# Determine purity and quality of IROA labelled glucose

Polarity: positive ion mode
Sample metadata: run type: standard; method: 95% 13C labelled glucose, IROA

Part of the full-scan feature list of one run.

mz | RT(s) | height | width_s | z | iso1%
613.417 | 556 | 2.9e5 | 3 | - | -
428.291 | 556 | 2.7e5 | 33 | - | -
196.009 | 556 | 2.5e5 | 198 | - | -
658.476 | 556 | 1.6e5 | 3 | - | -
307.212 | 557 | 2.5e5 | 3 | - | -
211.097 | 557 | 1.5e5 | 5 | - | -
102.038 | 557 | 1.6e5 | 10 | - | -
114.017 | 557 | 1.6e5 | 16 | - | -
99.014 | 557 | 3.2e5 | 6 | - | -
233.078 | 558 | 2.3e5 | 5 | - | -
142.098 | 558 | 1.9e5 | 84 | - | -
73.532 | 558 | 1.7e5 | 6 | - | -
110.024 | 558 | 1.6e5 | 9 | - | -
146.063 | 558 | 2.2e5 | 3 | - | -
151.064 | 558 | 2.2e5 | 9 | - | -
89.507 | 559 | 1.9e6 | 2 | - | -
293.109 | 559 | 3.2e5 | 16 | - | -
412.237 | 559 | 2.1e5 | 33 | - | -
151.065 | 560 | 2.5e5 | 2 | - | -
238.216 | 560 | 1.7e5 | 24 | - | -
89.507 | 560 | 2.0e6 | 7 | - | -
136.105 | 560 | 1.8e5 | 73 | - | -
193.086 | 560 | 3.1e5 | 39 | - | -
239.105 | 560 | 1.6e5 | 35 | - | -
103.039 | 561 | 1.6e5 | 8 | - | -
146.062 | 561 | 2.4e5 | 4 | - | -
227.183 | 561 | 3.0e5 | 8 | - | -
151.064 | 561 | 2.3e5 | 12 | - | -
151.089 | 561 | 1.9e5 | 11 | - | -
289.249 | 562 | 2.2e6 | 7 | 1 | 15
99.014 | 562 | 3.4e5 | 4 | - | -
122.060 | 562 | 2.4e6 | 3 | - | -
128.082 | 562 | 1.7e6 | 254 | - | -
226.180 | 562 | 2.3e6 | 7 | - | -
266.173 | 562 | 9.3e5 | 7 | 1 | 13
132.035 | 562 | 1.5e5 | 9 | - | -
445.120 | 562 | 1.5e5 | 5 | - | -
152.128 | 563 | 1.6e5 | 6 | - | -
147.080 | 563 | 1.5e5 | 13 | - | -
234.930 | 563 | 1.5e5 | 12 | - | -
102.038 | 563 | 1.7e5 | 5 | - | -
224.122 | 563 | 1.5e5 | 2 | - | -
141.127 | 564 | 5.4e5 | 29 | - | -
305.243 | 564 | 2.4e5 | 4 | - | -
318.981 | 565 | 3.6e5 | 13 | - | -
326.938 | 565 | 3.5e5 | 16 | - | -
328.936 | 565 | 2.4e5 | 16 | - | -
310.966 | 565 | 2.3e5 | 15 | - | -
186.149 | 565 | 2.3e5 | 4 | - | -
94.547 | 565 | 1.9e5 | 2 | - | -
124.087 | 565 | 1.5e6 | 192 | - | -
88.510 | 565 | 1.7e5 | 8 | - | -
100.033 | 565 | 1.5e5 | 4 | - | -
118.065 | 565 | 2.9e5 | 129 | - | -
293.968 | 565 | 1.7e5 | 10 | - | -
130.522 | 565 | 3.0e5 | 17 | - | -
146.062 | 565 | 2.0e5 | 6 | - | -
97.077 | 566 | 1.6e5 | 4 | - | -
122.060 | 566 | 2.4e6 | 9 | - | -
109.522 | 566 | 7.6e5 | 390 | - | -
99.014 | 566 | 3.2e5 | 2 | - | -
146.063 | 567 | 2.0e5 | 3 | - | -
301.956 | 567 | 1.9e5 | 8 | - | -
90.009 | 567 | 1.8e5 | 39 | - | -
114.559 | 567 | 1.6e5 | 20 | - | -
316.984 | 567 | 5.6e5 | 16 | - | -
105.034 | 567 | 1.7e5 | 14 | - | -
164.079 | 568 | 1.7e5 | 9 | - | -
99.014 | 568 | 3.5e5 | 2 | - | -
102.056 | 568 | 1.6e5 | 5 | - | -
284.186 | 569 | 1.0e6 | 11 | 1 | 18
442.202 | 569 | 2.7e5 | 37 | - | -
163.075 | 569 | 1.5e6 | 13 | - | -
426.206 | 569 | 3.6e5 | 42 | - | -
102.031 | 569 | 2.4e5 | 38 | - | -
146.062 | 570 | 2.5e5 | 5 | - | -
151.064 | 570 | 2.4e5 | 12 | - | -
180.068 | 570 | 2.1e5 | 26 | - | -
273.254 | 571 | 1.7e5 | 27 | - | -
261.110 | 571 | 9.0e5 | 12 | 1 | 16
151.089 | 571 | 2.0e5 | 6 | - | -
239.128 | 571 | 7.4e5 | 12 | - | -
232.191 | 571 | 3.0e5 | 8 | - | -
441.189 | 571 | 1.5e5 | 27 | - | -
94.547 | 572 | 1.7e5 | 8 | - | -
171.006 | 572 | 1.8e5 | 18 | - | -
440.186 | 572 | 5.8e5 | 87 | - | -
456.181 | 572 | 3.0e5 | 30 | - | -
249.185 | 573 | 1.8e5 | 27 | - | -
110.017 | 573 | 1.5e5 | 17 | - | -
207.069 | 573 | 2.9e5 | 16 | - | -
202.115 | 573 | 1.6e5 | 23 | - | -
146.063 | 574 | 2.1e5 | 6 | - | -
154.551 | 574 | 1.5e5 | 2 | - | -
175.042 | 574 | 1.8e5 | 16 | - | -
131.534 | 575 | 1.2e6 | 288 | - | -
140.115 | 575 | 1.5e5 | 13 | - | -
89.507 | 576 | 2.0e6 | 10 | - | -
252.126 | 576 | 1.6e5 | 17 | - | -
684.203 | 576 | 1.5e5 | 8 | - | -
167.143 | 576 | 2.2e5 | 100 | - | -
166.991 | 576 | 1.7e5 | 26 | - | -
169.159 | 576 | 3.5e5 | 84 | - | -
229.051 | 576 | 1.7e5 | 11 | - | -
88.510 | 577 | 1.5e5 | 6 | - | -
99.014 | 577 | 3.7e5 | 10 | - | -
151.050 | 578 | 1.6e5 | 6 | - | -
123.046 | 578 | 1.9e5 | 15 | - | -
151.148 | 578 | 1.8e5 | 32 | - | -
122.060 | 578 | 2.4e6 | 2 | - | -
424.191 | 579 | 6.3e5 | 108 | - | -
146.062 | 579 | 1.9e5 | 2 | - | -
136.076 | 579 | 1.7e5 | 17 | - | -
177.055 | 579 | 1.6e5 | 28 | - | -
89.507 | 579 | 1.9e6 | 2 | - | -
195.138 | 579 | 7.1e5 | 28 | - | -
196.052 | 579 | 1.9e6 | 12 | 1 | 13
181.122 | 580 | 2.1e5 | 196 | - | -
97.029 | 580 | 1.6e5 | 44 | - | -
195.115 | 581 | 1.0e6 | 91 | - | -
146.062 | 581 | 2.3e5 | 3 | - | -
132.035 | 581 | 1.8e5 | 22 | - | -
151.064 | 581 | 2.1e5 | 13 | - | -
147.080 | 581 | 1.8e5 | 77 | - | -
125.108 | 581 | 2.5e5 | 134 | - | -
219.187 | 582 | 2.7e5 | 17 | - | -
123.035 | 582 | 1.7e5 | 10 | - | -
122.060 | 582 | 2.4e6 | 2 | - | -
213.149 | 582 | 3.8e5 | 27 | - | -
136.112 | 582 | 1.9e5 | 149 | - | -
186.149 | 583 | 1.7e5 | 4 | - | -
176.073 | 583 | 1.5e5 | 17 | - | -
209.154 | 584 | 2.9e5 | 60 | - | -
433.105 | 584 | 2.1e5 | 63 | - | -
146.062 | 584 | 2.1e5 | 5 | - | -
164.067 | 584 | 2.0e5 | 221 | - | -
425.194 | 584 | 2.0e5 | 27 | - | -
116.082 | 584 | 2.0e5 | 44 | - | -
104.107 | 584 | 1.6e5 | 15 | - | -
151.065 | 585 | 1.9e5 | 4 | - | -
419.125 | 585 | 2.8e5 | 64 | - | -
90.009 | 585 | 1.7e5 | 16 | - | -
73.077 | 585 | 4.3e5 | 186 | - | -
146.062 | 586 | 2.2e5 | 4 | - | -
151.089 | 586 | 1.9e5 | 2 | - | -
446.323 | 587 | 1.4e6 | 4 | 1 | 24
110.024 | 587 | 1.9e5 | 16 | - | -
227.164 | 587 | 1.8e5 | 76 | - | -
112.076 | 587 | 1.5e5 | 6 | - | -
423.247 | 587 | 7.7e5 | 4 | - | -
122.060 | 588 | 2.3e6 | 2 | - | -
151.051 | 588 | 1.7e5 | 8 | - | -
102.055 | 588 | 1.6e5 | 11 | - | -
99.014 | 589 | 3.4e5 | 2 | - | -
97.077 | 590 | 1.6e5 | 9 | - | -
186.009 | 590 | 1.5e5 | 12 | - | -
129.055 | 591 | 5.0e5 | 100 | - | -
94.546 | 591 | 2.9e5 | 75 | - | -
146.062 | 591 | 2.4e5 | 7 | - | -
393.112 | 591 | 2.0e5 | 56 | - | -
116.053 | 591 | 1.6e5 | 9 | - | -
123.046 | 592 | 2.0e5 | 17 | - | -
111.541 | 592 | 4.3e5 | 73 | - | -
151.064 | 592 | 2.6e5 | 17 | - | -
245.222 | 593 | 3.9e5 | 10 | - | -
123.049 | 594 | 1.5e6 | 149 | - | -
222.146 | 594 | 5.6e5 | 9 | - | -
151.064 | 594 | 2.2e5 | 11 | - | -
179.093 | 594 | 1.6e6 | 307 | - | -
146.062 | 594 | 2.3e5 | 6 | - | -
200.165 | 595 | 7.7e5 | 9 | - | -
190.993 | 595 | 1.5e5 | 27 | - | -
102.038 | 595 | 1.7e5 | 50 | - | -
217.159 | 595 | 1.5e5 | 11 | - | -
183.138 | 595 | 3.6e5 | 38 | - | -
89.507 | 596 | 2.0e6 | 15 | - | -
88.510 | 596 | 1.7e5 | 9 | - | -
116.144 | 596 | 1.7e5 | 77 | - | -
99.014 | 596 | 4.6e5 | 11 | - | -
102.055 | 597 | 1.5e5 | 2 | - | -
114.559 | 597 | 1.5e5 | 6 | - | -
174.185 | 598 | 3.0e5 | 4 | - | -
240.131 | 598 | 3.2e5 | 8 | - | -
146.062 | 598 | 2.0e5 | 3 | - | -
284.186 | 599 | 2.3e6 | 11 | - | -
132.035 | 599 | 1.6e5 | 2 | - | -
155.994 | 600 | 3.8e5 | 52 | - | -
123.064 | 600 | 2.5e5 | 110 | - | -
239.128 | 600 | 1.7e6 | 11 | - | -
285.189 | 600 | 4.3e5 | 11 | - | -
185.154 | 600 | 4.1e5 | 198 | - | -
180.068 | 600 | 2.8e5 | 19 | - | -
146.062 | 600 | 2.5e5 | 2 | - | -
164.079 | 601 | 1.7e5 | 9 | - | -
261.110 | 601 | 2.5e6 | 11 | 1 | 13
146.980 | 601 | 4.9e5 | 186 | - | -
252.157 | 601 | 2.0e5 | 3 | - | -
214.004 | 601 | 7.8e5 | 211 | - | -
105.034 | 601 | 2.0e5 | 34 | - | -
151.089 | 601 | 1.9e5 | 9 | - | -
73.532 | 601 | 1.8e5 | 5 | - | -
200.143 | 601 | 1.5e5 | 9 | - | -
108.081 | 602 | 2.9e5 | 160 | - | -
275.233 | 602 | 2.3e5 | 4 | - | -
253.180 | 602 | 1.8e5 | 100 | - | -
224.122 | 602 | 1.6e5 | 14 | - | -
230.175 | 602 | 7.6e5 | 4 | - | -
438.170 | 602 | 3.6e5 | 102 | - | -
146.062 | 602 | 2.3e5 | 7 | - | -
212.165 | 602 | 5.2e5 | 4 | - | -
249.185 | 602 | 1.5e5 | 8 | - | -
99.014 | 603 | 4.1e5 | 4 | - | -
377.117 | 603 | 3.4e5 | 91 | - | -
151.064 | 603 | 2.3e5 | 16 | - | -
213.185 | 604 | 5.6e5 | 28 | - | -
242.181 | 604 | 3.2e5 | 25 | - | -
151.050 | 604 | 2.2e5 | 4 | - | -
90.009 | 604 | 1.8e5 | 2 | - | -
102.024 | 604 | 1.7e5 | 5 | - | -
212.111 | 604 | 2.1e5 | 394 | - | -
225.098 | 604 | 1.8e5 | 45 | - | -
286.238 | 604 | 1.6e5 | 18 | - | -
365.154 | 605 | 2.8e5 | 78 | - | -
193.974 | 605 | 2.4e5 | 57 | - | -
277.180 | 605 | 1.9e5 | 29 | - | -
100.087 | 605 | 2.4e5 | 90 | - | -
116.053 | 606 | 1.5e5 | 8 | - | -
89.507 | 606 | 2.0e6 | 9 | - | -
417.110 | 606 | 5.1e5 | 66 | - | -
88.510 | 606 | 1.7e5 | 5 | - | -
116.144 | 606 | 1.6e5 | 21 | - | -
241.177 | 607 | 2.0e6 | 35 | - | -
105.043 | 607 | 2.1e5 | 119 | - | -
425.194 | 607 | 1.8e5 | 18 | - | -
148.035 | 607 | 1.5e5 | 14 | - | -
223.109 | 607 | 1.9e5 | 271 | - | -
403.130 | 607 | 4.2e5 | 62 | - | -
136.105 | 607 | 1.7e5 | 53 | - | -
151.089 | 607 | 1.7e5 | 5 | - | -
87.056 | 607 | 1.6e5 | 25 | - | -
205.144 | 607 | 1.5e5 | 13 | - | -
130.533 | 608 | 5.9e5 | 153 | - | -
100.510 | 608 | 1.9e5 | 36 | - | -
110.024 | 608 | 1.6e5 | 3 | - | -
77.999 | 609 | 2.0e5 | 30 | - | -
145.086 | 609 | 1.5e5 | 26 | - | -
155.994 | 609 | 3.7e5 | 10 | - | -
177.055 | 609 | 1.5e5 | 8 | - | -
164.136 | 610 | 2.4e5 | 97 | - | -
90.977 | 610 | 2.2e5 | 260 | - | -
146.063 | 611 | 2.2e5 | 4 | - | -
217.159 | 611 | 2.0e5 | 5 | - | -
151.065 | 611 | 1.9e5 | 4 | - | -
684.203 | 611 | 1.6e5 | 29 | - | -
265.257 | 611 | 1.4e6 | 35 | - | -
102.055 | 611 | 1.5e5 | 5 | - | -
206.064 | 611 | 1.8e5 | 5 | - | -
165.086 | 612 | 1.5e5 | 9 | - | -
151.064 | 612 | 2.8e5 | 17 | - | -
205.143 | 612 | 1.5e5 | 4 | - | -
182.029 | 613 | 2.0e5 | 160 | - | -
145.122 | 613 | 8.0e5 | 47 | - | -
130.065 | 613 | 5.8e5 | 176 | - | -
379.133 | 613 | 4.5e5 | 95 | - | -
123.046 | 613 | 2.1e5 | 10 | - | -
363.138 | 613 | 4.7e5 | 90 | - | -
142.123 | 613 | 2.6e5 | 83 | - | -
99.014 | 614 | 3.4e5 | 4 | - | -
90.009 | 614 | 2.0e5 | 28 | - | -
396.159 | 614 | 1.9e5 | 79 | - | -
110.024 | 614 | 1.8e5 | 7 | - | -
142.098 | 614 | 1.5e5 | 38 | - | -
138.995 | 614 | 1.9e5 | 207 | - | -
237.225 | 614 | 9.3e5 | 35 | - | -
146.061 | 614 | 1.9e5 | 8 | - | -
197.154 | 616 | 3.6e5 | 72 | - | -
185.023 | 616 | 2.0e5 | 173 | - | -
198.185 | 616 | 2.0e5 | 4 | - | -
136.076 | 616 | 1.6e5 | 39 | - | -
238.178 | 616 | 1.8e6 | 4 | 1 | 12
261.254 | 616 | 7.2e5 | 5 | - | -
99.014 | 617 | 3.7e5 | 2 | - | -
102.055 | 617 | 1.7e5 | 13 | - | -
183.081 | 617 | 8.0e5 | 51 | - | -
110.072 | 617 | 4.3e5 | 174 | - | -
181.159 | 617 | 2.9e5 | 15 | - | -
146.062 | 617 | 2.4e5 | 10 | - | -
223.169 | 617 | 2.0e5 | 69 | - | -
186.009 | 617 | 1.7e5 | 28 | - | -
249.185 | 617 | 1.6e5 | 8 | - | -
110.009 | 617 | 1.7e5 | 4 | - | -
102.024 | 617 | 1.6e5 | 5 | - | -
205.144 | 618 | 1.5e5 | 8 | - | -
208.039 | 618 | 6.8e5 | 196 | - | -
180.068 | 618 | 1.6e5 | 14 | - | -
244.227 | 619 | 1.7e5 | 24 | - | -
279.126 | 619 | 1.1e6 | 7 | 1 | 14
324.184 | 619 | 3.7e5 | 7 | - | -
122.060 | 619 | 2.5e6 | 5 | - | -
132.531 | 619 | 6.1e5 | 283 | - | -
132.035 | 619 | 1.7e5 | 19 | - | -
202.115 | 619 | 1.6e5 | 25 | - | -
301.108 | 620 | 4.1e5 | 7 | - | -
151.089 | 620 | 1.7e5 | 5 | - | -
179.143 | 620 | 1.6e5 | 10 | - | -
151.064 | 620 | 2.4e5 | 19 | - | -
123.046 | 621 | 2.2e5 | 20 | - | -
445.120 | 621 | 1.6e5 | 24 | - | -
94.066 | 621 | 1.1e6 | 149 | - | -
246.155 | 621 | 4.6e5 | 5 | - | -
264.130 | 622 | 7.2e5 | 5 | - | -
126.101 | 622 | 5.3e5 | 5 | - | -
291.213 | 622 | 2.1e5 | 4 | - | -
89.507 | 622 | 2.1e6 | 10 | - | -
287.206 | 622 | 1.4e6 | 5 | 1 | 9
200.138 | 622 | 1.5e5 | 3 | - | -
196.106 | 622 | 3.4e5 | 4 | - | -
168.112 | 622 | 1.7e5 | 4 | - | -
122.060 | 623 | 2.4e6 | 1 | - | -
183.174 | 623 | 3.1e5 | 104 | - | -
166.991 | 623 | 1.8e5 | 11 | - | -
84.045 | 623 | 1.5e6 | 219 | - | -
284.153 | 623 | 1.7e5 | 7 | - | -
89.507 | 624 | 2.1e6 | 3 | - | -
151.050 | 624 | 1.9e5 | 11 | - | -
110.009 | 624 | 1.8e5 | 4 | - | -
112.076 | 624 | 1.6e5 | 3 | - | -
102.023 | 624 | 1.6e5 | 6 | - | -
146.061 | 624 | 2.0e5 | 13 | - | -
84.064 | 625 | 6.3e5 | 233 | - | -
239.105 | 625 | 1.5e5 | 51 | - | -
99.056 | 626 | 6.7e5 | 239 | - | -
175.131 | 626 | 2.0e5 | 360 | - | -
393.112 | 626 | 1.7e5 | 14 | - | -
194.111 | 627 | 1.5e5 | 5 | - | -
122.060 | 628 | 2.4e6 | 5 | - | -
153.993 | 628 | 1.7e5 | 58 | - | -
151.050 | 629 | 2.0e5 | 7 | - | -
151.089 | 629 | 1.9e5 | 8 | - | -
132.035 | 629 | 1.9e5 | 20 | - | -
102.536 | 629 | 2.3e6 | 320 | - | -
139.018 | 629 | 1.9e6 | 254 | - | -
109.023 | 629 | 1.3e6 | 338 | 1 | 11
401.115 | 629 | 2.8e5 | 67 | - | -
227.086 | 629 | 1.5e5 | 9 | - | -
199.029 | 630 | 7.3e5 | 227 | - | -
196.017 | 630 | 3.6e5 | 222 | - | -
193.123 | 630 | 2.4e5 | 35 | - | -
312.070 | 630 | 1.7e5 | 6 | - | -
165.086 | 630 | 1.5e5 | 5 | - | -
266.152 | 630 | 3.7e5 | 22 | - | -
136.076 | 630 | 1.5e5 | 14 | - | -
122.060 | 630 | 2.4e6 | 4 | - | -
110.024 | 630 | 1.5e5 | 10 | - | -
89.507 | 631 | 2.3e6 | 6 | - | -
251.181 | 631 | 5.3e5 | 25 | - | -
110.519 | 631 | 3.6e5 | 140 | - | -
415.094 | 631 | 1.5e5 | 5 | - | -
273.254 | 632 | 2.3e6 | 26 | 1 | 16
268.188 | 632 | 2.4e5 | 24 | - | -
194.111 | 632 | 1.6e5 | 6 | - | -
226.180 | 632 | 1.8e5 | 11 | - | -
174.562 | 633 | 1.3e6 | 421 | - | -
99.014 | 633 | 4.6e5 | 19 | - | -
265.105 | 633 | 3.5e5 | 20 | - | -
284.152 | 633 | 1.5e5 | 25 | - | -
260.149 | 633 | 1.9e5 | 16 | - | -
146.063 | 634 | 2.6e5 | 12 | - | -
110.017 | 634 | 1.8e5 | 59 | - | -
144.025 | 634 | 1.6e5 | 9 | - | -
103.032 | 635 | 2.3e5 | 147 | - | -
110.522 | 635 | 2.0e6 | 132 | - | -
152.128 | 635 | 1.9e5 | 71 | - | -
90.009 | 636 | 2.0e5 | 20 | - | -
113.060 | 636 | 1.3e6 | 28 | - | -
151.064 | 636 | 2.5e5 | 23 | - | -
206.064 | 636 | 1.6e5 | 11 | - | -
211.169 | 637 | 3.5e5 | 37 | - | -
76.040 | 637 | 2.7e5 | 165 | - | -
129.055 | 637 | 4.7e5 | 14 | - | -
243.123 | 637 | 1.5e5 | 12 | - | -
171.006 | 637 | 1.8e5 | 83 | - | -
112.112 | 638 | 1.8e5 | 58 | - | -
288.180 | 638 | 6.6e5 | 19 | - | -
111.519 | 638 | 4.7e5 | 144 | - | -
213.146 | 638 | 2.2e5 | 6 | - | -
156.552 | 639 | 2.6e5 | 75 | - | -
233.967 | 639 | 1.7e5 | 45 | - | -
73.532 | 639 | 1.7e5 | 30 | - | -
178.089 | 639 | 4.0e5 | 270 | - | -
168.016 | 639 | 2.9e5 | 111 | - | -
262.178 | 639 | 1.8e5 | 10 | - | -
151.051 | 639 | 1.8e5 | 6 | - | -
123.046 | 639 | 1.7e5 | 12 | - | -
113.035 | 639 | 1.7e5 | 19 | - | -
191.164 | 639 | 4.7e5 | 8 | - | -
224.012 | 639 | 3.1e5 | 241 | - | -
146.062 | 639 | 2.7e5 | 3 | - | -
254.071 | 639 | 2.6e5 | 58 | - | -
85.047 | 640 | 1.5e5 | 6 | - | -
